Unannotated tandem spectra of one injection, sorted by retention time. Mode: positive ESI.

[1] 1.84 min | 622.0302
212.031, int 11
251.081, int 9
274.928, int 13
380.960, int 9
434.974, int 12
436.062, int 9
477.983, int 9
557.996, int 9
558.298, int 11
622.027, int 100

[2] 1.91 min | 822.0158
358.920, int 14
524.388, int 22
532.880, int 12
544.898, int 11
559.078, int 16
691.010, int 13
703.024, int 10
748.019, int 11
756.003, int 10
822.014, int 100

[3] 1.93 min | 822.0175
177.065, int 12
336.085, int 15
576.865, int 9
581.936, int 15
589.063, int 11
638.674, int 10
706.110, int 9
727.940, int 15
764.891, int 11
822.015, int 100

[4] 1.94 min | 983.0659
531.017, int 12
649.956, int 11
668.008, int 8
755.973, int 8
758.005, int 10
774.122, int 9
817.998, int 9
922.008, int 100
923.022, int 40
943.963, int 9

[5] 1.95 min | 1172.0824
216.984, int 9
251.082, int 53
251.136, int 9
519.051, int 13
645.101, int 11
887.299, int 9
910.233, int 11
943.993, int 100
944.996, int 45
946.022, int 10

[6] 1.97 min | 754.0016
348.114, int 8
403.102, int 10
413.078, int 9
453.133, int 8
498.551, int 15
581.851, int 8
711.954, int 100
712.961, int 10
713.766, int 9
713.960, int 23

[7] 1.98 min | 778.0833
305.056, int 10
362.773, int 14
403.911, int 13
417.984, int 18
477.100, int 10
506.999, int 12
530.021, int 12
565.070, int 12
664.072, int 10
693.991, int 100

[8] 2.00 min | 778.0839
388.931, int 13
413.127, int 16
480.931, int 13
510.111, int 13
569.156, int 13
578.442, int 15
585.019, int 13
613.024, int 13
693.987, int 100
694.990, int 17

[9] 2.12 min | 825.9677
387.137, int 4
518.979, int 5
562.921, int 4
622.686, int 4
632.082, int 9
633.577, int 4
642.756, int 4
786.940, int 5
822.011, int 7
825.963, int 100

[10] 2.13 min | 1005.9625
268.964, int 20
369.067, int 23
445.958, int 22
632.903, int 16
833.265, int 18
849.893, int 17
943.993, int 100
944.230, int 17
944.995, int 21
1005.958, int 91

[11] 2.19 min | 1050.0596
527.000, int 18
643.342, int 15
658.039, int 16
676.968, int 14
922.002, int 100
923.007, int 20
1005.985, int 14
1024.260, int 14
1029.924, int 14
1047.938, int 18

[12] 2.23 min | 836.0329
215.025, int 23
426.786, int 19
502.033, int 16
573.063, int 14
596.035, int 15
635.859, int 15
802.965, int 16
808.004, int 100
808.991, int 20
836.033, int 76

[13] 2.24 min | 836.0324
185.027, int 8
471.505, int 10
489.012, int 9
572.786, int 9
661.069, int 11
666.152, int 10
798.259, int 11
807.997, int 60
809.007, int 19
836.035, int 100

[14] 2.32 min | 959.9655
215.027, int 16
404.416, int 12
485.959, int 10
588.159, int 10
609.925, int 9
636.945, int 15
637.109, int 14
654.853, int 11
658.774, int 15
957.985, int 100

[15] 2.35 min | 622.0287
301.065, int 10
326.176, int 9
444.077, int 13
453.247, int 9
478.970, int 12
484.864, int 10
493.165, int 9
539.889, int 13
539.998, int 24
622.026, int 100

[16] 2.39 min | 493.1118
215.028, int 22
284.177, int 7
300.977, int 8
301.072, int 100
301.188, int 8
302.073, int 14
303.073, int 11
335.143, int 9
347.032, int 7
365.111, int 7

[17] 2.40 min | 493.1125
202.090, int 8
215.028, int 29
267.168, int 9
281.159, int 10
301.073, int 100
302.074, int 15
303.073, int 9
303.119, int 11
322.215, int 8
364.158, int 9

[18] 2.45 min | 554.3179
226.156, int 15
244.167, int 48
245.130, int 19
311.166, int 14
312.004, int 20
341.220, int 100
342.215, int 24
377.133, int 15
378.117, int 14
528.191, int 13

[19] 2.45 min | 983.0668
677.559, int 12
707.338, int 13
747.916, int 9
765.104, int 9
834.052, int 10
853.856, int 10
915.110, int 9
922.004, int 100
923.010, int 22
945.986, int 9

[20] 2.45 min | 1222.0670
255.137, int 14
301.076, int 100
301.147, int 18
302.080, int 35
312.091, int 26
756.111, int 16
849.463, int 16
890.956, int 17
922.003, int 15
1007.863, int 15

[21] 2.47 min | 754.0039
279.085, int 19
283.041, int 20
367.062, int 14
370.144, int 21
457.242, int 14
469.816, int 16
579.935, int 28
711.956, int 100
712.966, int 20
713.943, int 45

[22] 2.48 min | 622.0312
231.093, int 9
365.836, int 12
367.074, int 10
417.052, int 12
425.461, int 9
443.993, int 9
458.004, int 11
477.987, int 29
485.073, int 14
622.027, int 100

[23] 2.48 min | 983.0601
189.139, int 12
211.091, int 13
415.349, int 14
610.291, int 13
615.002, int 13
650.210, int 12
730.127, int 16
775.478, int 14
922.016, int 100
923.015, int 25

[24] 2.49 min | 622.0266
212.988, int 8
323.048, int 8
357.227, int 14
385.158, int 11
398.159, int 8
457.330, int 11
462.469, int 8
539.997, int 11
546.278, int 8
622.035, int 100

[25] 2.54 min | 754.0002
192.110, int 10
301.074, int 10
330.018, int 11
635.070, int 11
677.987, int 9
702.260, int 12
711.955, int 100
712.979, int 14
713.953, int 18
714.015, int 9

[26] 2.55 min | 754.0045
337.100, int 9
364.131, int 8
520.099, int 9
530.225, int 10
591.637, int 10
646.116, int 8
711.953, int 100
712.961, int 11
713.955, int 30
734.321, int 9

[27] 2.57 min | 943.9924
341.164, int 10
442.480, int 17
442.988, int 12
480.488, int 15
507.487, int 10
594.836, int 10
685.710, int 11
769.994, int 9
902.008, int 13
943.989, int 100

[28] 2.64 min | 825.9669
301.073, int 4
309.018, int 4
341.023, int 3
588.622, int 4
640.906, int 4
693.945, int 3
707.176, int 3
713.624, int 3
822.004, int 5
825.963, int 100

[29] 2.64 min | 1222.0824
301.072, int 100
302.073, int 22
522.679, int 13
597.571, int 10
686.024, int 10
707.058, int 15
862.458, int 10
870.476, int 10
922.004, int 12
943.981, int 10

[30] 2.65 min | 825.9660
247.129, int 5
364.097, int 5
427.026, int 6
500.025, int 5
507.166, int 5
510.610, int 5
540.735, int 5
693.940, int 5
822.010, int 5
825.966, int 100

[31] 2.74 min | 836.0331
303.856, int 16
384.221, int 17
476.011, int 19
504.535, int 14
570.495, int 17
580.553, int 15
675.991, int 14
808.014, int 100
808.982, int 33
836.039, int 61

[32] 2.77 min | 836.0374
233.126, int 22
402.180, int 16
436.217, int 18
471.031, int 16
581.639, int 19
626.378, int 17
658.249, int 19
808.004, int 82
809.011, int 22
836.038, int 100

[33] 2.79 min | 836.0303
221.086, int 20
358.184, int 21
441.072, int 18
481.982, int 24
569.004, int 19
580.285, int 21
613.409, int 26
651.555, int 20
808.006, int 100
809.028, int 30

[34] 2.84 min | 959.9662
241.082, int 18
376.136, int 23
465.729, int 25
497.601, int 17
518.562, int 20
655.080, int 28
678.586, int 16
796.972, int 18
901.991, int 26
957.998, int 100

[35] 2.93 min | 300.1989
197.076, int 27
200.148, int 21
202.104, int 31
203.111, int 24
206.087, int 23
216.123, int 100
231.168, int 28
245.147, int 22
293.150, int 21
298.312, int 25

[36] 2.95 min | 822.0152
314.101, int 19
332.928, int 29
393.052, int 21
502.059, int 17
503.509, int 22
532.423, int 30
538.769, int 17
548.876, int 20
601.449, int 19
822.022, int 100

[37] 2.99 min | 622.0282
188.079, int 10
262.888, int 12
265.120, int 10
324.120, int 10
364.096, int 11
376.208, int 10
412.782, int 10
441.075, int 12
444.461, int 10
622.027, int 100

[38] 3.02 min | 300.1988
193.139, int 27
202.110, int 100
203.112, int 29
216.125, int 92
218.086, int 17
233.073, int 18
235.088, int 16
239.081, int 23
260.146, int 15
275.259, int 14

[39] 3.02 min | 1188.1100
245.122, int 4
267.109, int 100
268.120, int 11
602.522, int 4
635.070, int 4
699.564, int 3
943.989, int 47
945.001, int 9
946.009, int 5
962.776, int 4

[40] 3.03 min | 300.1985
193.141, int 19
202.107, int 53
203.113, int 17
216.123, int 100
227.055, int 15
228.093, int 15
228.123, int 25
242.137, int 27
271.101, int 20
289.097, int 16

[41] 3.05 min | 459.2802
217.127, int 27
220.014, int 20
226.132, int 14
239.089, int 42
240.087, int 14
241.102, int 19
245.128, int 100
283.074, int 17
440.227, int 13
457.169, int 14

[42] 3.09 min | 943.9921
267.111, int 15
424.469, int 9
487.965, int 10
562.700, int 8
599.049, int 9
611.101, int 15
639.946, int 9
671.251, int 9
800.223, int 9
943.994, int 100

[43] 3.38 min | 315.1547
205.087, int 18
207.049, int 26
212.997, int 20
220.094, int 17
241.990, int 17
251.080, int 24
271.130, int 17
293.137, int 41
313.211, int 18
315.159, int 100

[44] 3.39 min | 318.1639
166.090, int 68
218.155, int 52
221.077, int 72
226.144, int 53
237.097, int 68
240.015, int 68
254.124, int 75
260.101, int 53
315.168, int 100
316.127, int 94

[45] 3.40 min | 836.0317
268.090, int 15
391.023, int 14
443.522, int 16
529.644, int 17
760.214, int 15
760.830, int 14
807.999, int 100
808.994, int 33
830.846, int 16
836.037, int 81

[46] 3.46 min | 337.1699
218.098, int 18
240.112, int 29
247.094, int 16
249.103, int 16
251.082, int 24
277.098, int 17
284.136, int 20
293.146, int 18
315.166, int 26
337.171, int 100

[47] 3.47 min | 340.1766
177.011, int 75
189.061, int 60
215.063, int 100
218.111, int 63
220.074, int 64
226.952, int 59
256.292, int 57
279.150, int 61
313.209, int 52
326.006, int 59

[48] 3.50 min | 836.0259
203.079, int 13
265.028, int 13
577.677, int 16
590.890, int 14
603.617, int 15
676.978, int 12
704.828, int 12
716.249, int 13
808.002, int 100
808.994, int 20

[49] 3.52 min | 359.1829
189.041, int 11
202.109, int 58
216.122, int 64
233.073, int 30
241.107, int 14
262.131, int 12
325.189, int 14
337.164, int 11
338.175, int 15
359.181, int 100

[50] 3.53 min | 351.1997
205.201, int 61
212.097, int 47
220.096, int 61
253.091, int 57
255.100, int 100
285.019, int 38
288.172, int 61
315.112, int 39
331.966, int 41
339.103, int 49

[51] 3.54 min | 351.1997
180.981, int 93
196.970, int 100
201.070, int 76
201.131, int 68
243.998, int 70
258.948, int 72
267.104, int 85
285.057, int 77
289.217, int 90
335.184, int 90

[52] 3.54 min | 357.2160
189.045, int 17
202.106, int 42
203.111, int 14
216.124, int 100
217.121, int 20
229.052, int 14
233.068, int 20
275.082, int 17
324.220, int 37
337.165, int 19

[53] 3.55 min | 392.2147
196.096, int 25
238.055, int 18
243.124, int 19
243.990, int 37
249.157, int 33
251.083, int 18
259.137, int 16
295.161, int 100
309.088, int 17
392.215, int 30

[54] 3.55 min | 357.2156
184.134, int 22
202.107, int 53
216.125, int 100
217.128, int 54
266.079, int 16
309.982, int 17
316.147, int 19
321.128, int 18
324.220, int 23
355.279, int 15

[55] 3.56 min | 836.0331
256.074, int 18
331.062, int 17
463.908, int 14
474.263, int 16
488.537, int 25
507.104, int 16
678.217, int 16
808.012, int 100
808.998, int 21
836.029, int 67

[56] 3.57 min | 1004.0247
570.478, int 13
615.039, int 15
674.990, int 17
785.926, int 15
797.001, int 14
904.421, int 15
922.022, int 16
930.529, int 15
943.991, int 100
944.985, int 22

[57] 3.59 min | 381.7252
227.101, int 26
233.070, int 37
253.192, int 25
262.131, int 31
277.093, int 29
293.142, int 27
320.041, int 27
337.167, int 31
359.185, int 100
359.690, int 33

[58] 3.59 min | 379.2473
174.085, int 86
179.123, int 82
195.126, int 78
207.140, int 100
251.126, int 73
257.191, int 78
260.086, int 72
262.128, int 73
315.163, int 74
359.188, int 87

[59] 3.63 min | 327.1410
199.965, int 13
205.978, int 15
233.024, int 13
238.084, int 16
238.981, int 13
242.980, int 17
265.129, int 10
279.123, int 13
309.124, int 11
327.142, int 100

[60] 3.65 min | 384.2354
183.150, int 65
183.201, int 5
184.154, int 14
199.050, int 5
200.129, int 4
202.973, int 4
203.114, int 7
205.130, int 100
219.020, int 4
327.142, int 4

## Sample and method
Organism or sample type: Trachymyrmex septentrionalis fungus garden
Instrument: maXis
Extract: dichloromethane/methanol
Material: fungus garden
Method: C18 reversed phase, ESI, maXis Q-TOF
Study: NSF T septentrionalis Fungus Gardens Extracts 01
